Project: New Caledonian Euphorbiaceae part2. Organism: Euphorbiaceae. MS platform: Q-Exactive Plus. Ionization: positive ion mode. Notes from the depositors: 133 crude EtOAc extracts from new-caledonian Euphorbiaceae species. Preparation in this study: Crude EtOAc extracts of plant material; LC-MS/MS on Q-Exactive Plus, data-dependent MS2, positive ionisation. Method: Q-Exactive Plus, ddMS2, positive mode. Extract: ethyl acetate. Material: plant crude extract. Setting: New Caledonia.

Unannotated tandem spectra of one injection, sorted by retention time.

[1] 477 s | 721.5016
m/z	I %
721.5029	45
453.2945	4
421.3089	4
385.2337	5
329.1730	4
297.1835	4
285.1826	14
231.1353	6
229.1197	5
218.1233	4
217.1201	100
191.1047	4
177.0897	5
161.0574	5
149.0576	5
95.0860	6
80.0238	11
63.9778	37

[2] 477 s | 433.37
m/z	I %
433.3641	7
415.3528	4
414.3503	6
192.1103	6
191.1068	31
177.0913	3
175.0756	3
163.0754	4
152.0789	11
151.0755	100
150.0677	56
123.0809	2
122.0729	3
109.1017	3
95.0860	4
83.0860	3
81.0704	4
69.0706	3

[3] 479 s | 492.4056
m/z	I %
159.1170	14
147.1171	23
133.1016	38
121.1016	27
119.0859	62
109.1016	66
107.0859	71
105.0703	53
95.0859	80
93.0704	93
91.0548	34
89.0602	22
81.0705	100
79.0549	36
69.0706	68
67.0548	53
57.0706	22
55.0549	26

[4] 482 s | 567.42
m/z	I %
197.1322	34
173.1323	34
171.1167	46
159.1167	48
157.1010	61
147.1166	38
145.1010	100
143.0854	32
133.1011	72
131.0855	40
121.1012	53
119.0856	97
109.1013	35
107.0857	57
105.0701	58
95.0858	37
93.0702	57
81.0703	40

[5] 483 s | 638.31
m/z	I %
588.2700	13
587.2669	20
561.2791	7
560.2753	65
559.2722	100
550.2929	5
549.2886	7
531.2444	8
515.2441	7
504.2536	5
503.2452	9
499.2134	4
486.2475	7
485.2348	13
474.2382	13
473.2344	24
459.2144	8
422.2469	4

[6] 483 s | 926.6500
m/z	I %
926.6489	99
925.6454	100

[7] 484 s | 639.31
m/z	I %
589.2731	10
588.2698	20
562.2827	4
561.2783	45
560.2754	100
559.2728	9
550.2917	7
532.2490	6
516.2484	6
514.2338	4
504.2493	8
500.2173	5
487.2416	6
486.2393	11
475.2420	7
474.2380	22
473.2327	9
460.2184	7

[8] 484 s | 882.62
m/z	I %
882.6216	93
881.6185	100

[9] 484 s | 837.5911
m/z	I %
837.5907	100

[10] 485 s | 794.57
m/z	I %
794.5671	85
793.5640	100

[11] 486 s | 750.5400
m/z	I %
750.5425	76
749.5391	100

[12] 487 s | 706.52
m/z	I %
706.5154	96
705.5121	100

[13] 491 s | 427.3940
m/z	I %
191.1800	18
177.1639	17
175.1482	16
163.1483	100
161.1326	18
149.1327	42
147.1169	17
137.1327	23
135.1170	32
133.1014	18
123.1171	41
121.1015	40
109.1016	81
107.0859	34
95.0860	87
83.0861	18
81.0705	41
69.0706	20

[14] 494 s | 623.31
m/z	I %
623.3127	16
595.2797	3
594.2764	10
576.2674	3
564.2962	3
563.2921	33
562.2891	100
561.2879	7
535.2584	4
534.2540	12
506.2212	3
488.2539	3
474.2381	5
463.2395	3
462.2354	16
461.2290	13
460.2220	6
434.2424	3

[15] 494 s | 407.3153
m/z	I %
180.1100	6
179.1066	100
161.0961	52
135.1168	22
133.1012	59
123.1170	9
121.1013	8
121.0649	13
119.0857	8
109.1014	13
107.0858	44
105.0702	8
95.0859	15
93.0703	24
81.0704	13
69.0704	10
63.9862	7
57.0706	6

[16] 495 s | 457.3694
m/z	I %
439.3584	36
411.3627	100
243.2106	47
177.1641	22
175.1481	48
161.1326	27
137.1324	61
135.1171	27
133.1013	33
123.1169	35
121.1013	43
119.0855	33
109.1015	60
107.0858	51
95.0859	83
93.0701	27
81.0703	51
69.0704	28

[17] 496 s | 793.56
m/z	I %
793.5600	100
508.2835	1
507.2783	1
189.0915	1
159.1170	1
151.0756	1
147.1173	1
133.1011	1
121.1015	1
119.0860	1
109.1017	1
107.0859	1
105.0702	1
95.0861	1
93.0704	1
81.0704	2

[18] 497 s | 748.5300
m/z	I %
748.5256	100
464.2558	1
463.2515	4
351.2145	2
275.1624	1
89.0603	1
81.0705	1

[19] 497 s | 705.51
m/z	I %
705.5078	100
420.2294	1
419.2259	1
301.1777	1
233.1152	1
217.1204	2
81.0703	1
64.0673	2
64.0635	1

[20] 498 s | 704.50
m/z	I %
704.4997	100
420.2297	1
419.2253	4
89.0602	1

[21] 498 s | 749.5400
m/z	I %
749.5345	100
717.5030	1
464.2562	1
275.1620	2
259.1669	1
107.0862	1
93.0702	1
85.0767	1
81.0703	1

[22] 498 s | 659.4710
m/z	I %
659.4705	100
376.2039	1
375.1992	3

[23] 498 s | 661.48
m/z	I %
661.4813	100
376.2019	1
375.2003	1
81.0705	1

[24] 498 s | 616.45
m/z	I %
616.4475	100
331.1726	3

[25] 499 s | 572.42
m/z	I %
572.4221	100
287.1468	4

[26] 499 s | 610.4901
m/z	I %
313.3007	3
312.2976	40
311.2944	100
133.0860	4
89.0602	14
71.0861	2
57.0705	2

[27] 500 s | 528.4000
m/z	I %
528.3951	100
243.1201	3

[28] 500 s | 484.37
m/z	I %
484.3687	100
199.0935	2
89.0602	1
63.9130	1
63.9093	3

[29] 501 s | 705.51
m/z	I %
705.5107	100
427.1134	1
63.9717	4

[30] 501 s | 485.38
m/z	I %
485.3786	100
208.0590	1
89.0603	1

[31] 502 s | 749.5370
m/z	I %
749.5346	100
717.4982	1
275.1623	1
259.1666	1
233.1511	1
107.0859	1
81.0704	1

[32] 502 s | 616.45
m/z	I %
616.4474	100
331.1725	3
145.1014	1
133.1015	2
121.1014	2
119.0860	1
109.1015	1
107.0859	2
95.0860	2
93.0704	1
89.0602	3
81.0704	3
69.0705	1

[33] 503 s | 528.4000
m/z	I %
528.3958	100
243.1200	3
89.0601	2

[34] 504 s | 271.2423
m/z	I %
271.2422	100
215.1796	36
201.1642	24
189.1640	17
175.1483	36
163.1482	35
161.1326	32
149.1326	57
147.1169	23
133.1016	22
123.1171	21
121.1015	23
119.0858	23
109.1016	48
107.0859	23
105.0703	15
95.0861	35
81.0705	28

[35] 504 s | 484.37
m/z	I %
484.3692	100
199.0946	2
135.1170	1
119.0859	2
109.1015	2
107.0857	1
95.0860	2
89.0603	3
81.0703	2
71.0863	1

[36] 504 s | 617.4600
m/z	I %
617.4587	100
159.1169	1
147.1170	1
145.1015	1
135.1170	1
133.1017	1
131.0853	1
121.1016	1
119.0859	1
109.1018	2
107.0857	2
105.0702	1
95.0863	2
93.0704	1
81.0704	2
69.0705	1

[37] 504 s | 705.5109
m/z	I %
705.5112	100
109.1013	1
81.0704	1

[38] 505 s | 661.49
m/z	I %
661.4853	100
109.1013	1
107.0860	1
95.0859	1
89.0601	1
81.0704	1

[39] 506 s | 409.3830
m/z	I %
257.2260	15
229.1949	25
203.1796	15
189.1638	16
163.1480	20
161.1322	17
149.1325	31
147.1168	17
137.1325	58
135.1168	27
133.1013	15
123.1170	42
121.1013	36
109.1014	77
107.0859	26
95.0859	100
81.0704	56
69.0705	18

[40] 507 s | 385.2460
m/z	I %
385.2462	30
274.1231	6
273.1203	100
160.9952	81
118.9735	7
102.0125	41
71.0862	4
57.0706	4

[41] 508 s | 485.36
m/z	I %
230.1475	55
89.0603	100
81.0706	86
71.0861	49
69.0704	60
57.0709	58

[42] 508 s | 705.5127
m/z	I %
705.5115	100
109.1020	1
107.0859	1
89.0602	1
85.0767	1
81.0705	1

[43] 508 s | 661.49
m/z	I %
661.4860	100
121.1020	1
95.0863	1
89.0601	2
81.0706	1
71.0863	1
69.0706	1
57.0707	1

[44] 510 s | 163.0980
m/z	I %
163.0979	100
146.0712	4
140.0820	6
136.0870	42
123.0793	8
122.0716	100
121.0763	7
121.0643	9
120.0558	4
113.9639	5
110.0716	3
107.0859	7
97.0765	4
95.0608	12
82.0532	4
81.0453	74
68.0501	3
54.0346	92

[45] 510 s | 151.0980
m/z	I %
151.0978	100
134.0713	12
124.0871	16
123.0807	5
122.0714	5
111.0795	66
110.0716	50
109.0765	17
107.0607	4
97.0763	4
95.0860	5
93.0454	4
84.0562	6
83.0610	10
82.0657	7
69.0454	16
68.0501	17
67.0298	6

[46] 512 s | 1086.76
m/z	I %
1086.7577	100
1085.7550	87

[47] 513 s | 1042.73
m/z	I %
1042.7301	100
1041.7274	87

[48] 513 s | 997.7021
m/z	I %
997.7014	100

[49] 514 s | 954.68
m/z	I %
954.6782	100
953.6750	95

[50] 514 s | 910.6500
m/z	I %
910.6524	100
909.6494	90

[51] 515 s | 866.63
m/z	I %
866.6249	100
865.6212	92

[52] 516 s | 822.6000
m/z	I %
822.5995	97
821.5963	100

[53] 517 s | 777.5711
m/z	I %
777.5709	100
151.0757	1
95.0862	1
81.0707	1

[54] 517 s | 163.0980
m/z	I %
163.0978	100
146.0716	4
140.0819	4
136.0870	42
123.0806	6
122.0715	94
121.0761	7
121.0640	9
120.0559	4
113.9639	5
109.0763	3
107.0859	5
97.0764	4
95.0608	10
82.0531	4
81.0453	68
68.0502	3
54.0346	79

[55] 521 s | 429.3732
m/z	I %
429.3729	73
411.3620	48
175.1120	49
159.1170	35
157.1013	27
135.1170	29
123.1172	29
121.1015	25
109.1016	46
107.0859	28
97.1017	32
95.0860	90
85.1018	28
83.0861	31
81.0705	100
71.0862	44
69.0706	46
57.0707	36

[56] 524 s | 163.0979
m/z	I %
163.0978	97
146.0714	4
140.0818	5
136.0870	44
123.0790	6
122.0715	100
121.0762	7
121.0637	9
120.0560	3
113.9638	4
107.0859	4
107.0605	3
97.0764	5
95.0608	12
82.0531	4
81.0453	72
80.0374	3
54.0346	89

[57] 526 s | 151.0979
m/z	I %
151.0977	100
135.0919	5
134.0713	14
124.0871	18
122.0715	6
111.0794	69
110.0716	52
109.0766	18
107.0606	4
97.0764	5
95.0606	4
93.0452	3
84.0561	7
83.0608	10
82.0656	6
69.0453	15
68.0501	14
67.0297	7

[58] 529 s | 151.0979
m/z	I %
151.0977	100
135.0916	4
134.0713	14
124.0871	17
123.0919	4
122.0716	5
111.0794	72
110.0834	7
110.0716	47
109.0765	15
97.0765	4
95.0608	4
84.0561	6
83.0609	9
82.0656	5
69.0453	12
68.0501	13
67.0297	6

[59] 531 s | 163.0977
m/z	I %
163.0978	100
146.0712	5
140.0820	5
136.0870	47
123.0803	7
122.0715	98
121.0762	6
121.0640	8
120.0558	4
113.9640	7
107.0858	3
97.0764	5
95.0608	12
82.0530	4
81.0453	68
80.0375	3
68.0501	4
54.0346	82

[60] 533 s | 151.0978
m/z	I %
151.0976	100
135.0917	4
134.0712	14
124.0870	18
123.0917	4
122.0715	6
111.0794	69
110.0833	7
110.0716	54
109.0764	18
107.0606	4
97.0764	4
84.0561	7
83.0608	11
82.0656	6
69.0453	13
68.0501	14
67.0297	6
